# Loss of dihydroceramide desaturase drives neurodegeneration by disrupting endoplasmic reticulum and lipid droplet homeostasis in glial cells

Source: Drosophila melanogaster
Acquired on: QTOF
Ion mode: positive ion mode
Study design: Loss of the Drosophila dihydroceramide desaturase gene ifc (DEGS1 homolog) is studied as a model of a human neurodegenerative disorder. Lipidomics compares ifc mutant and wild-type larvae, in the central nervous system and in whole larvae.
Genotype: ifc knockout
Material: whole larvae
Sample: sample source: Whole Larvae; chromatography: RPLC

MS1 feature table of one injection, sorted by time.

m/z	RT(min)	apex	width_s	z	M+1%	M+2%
123.088	25.66	2.3e3	17	-	-	-
274.156	25.76	1.5e3	11	-	-	-
388.262	25.79	1.7e3	54	-	-	-
275.278	25.79	1.4e3	31	-	-	-
92.012	25.86	1.4e3	14	-	-	-
74.096	25.88	1.5e3	15	-	-	-
512.416	25.99	1.6e3	222	-	-	-
123.089	26.02	2.5e3	37	-	-	-
93.037	26.02	1.5e3	21	-	-	-
276.197	26.15	1.4e3	5	-	-	-
344.232	26.17	1.4e3	21	-	-	-
274.156	26.28	1.8e3	62	-	-	-
92.012	26.32	1.7e3	24	-	-	-
96.068	26.46	1.6e3	20	-	-	-
74.096	26.56	1.8e3	40	-	-	-
476.311	26.58	1.4e3	14	-	-	-
257.075	26.65	1.5e3	16	-	-	-
388.264	26.71	1.4e3	10	-	-	-
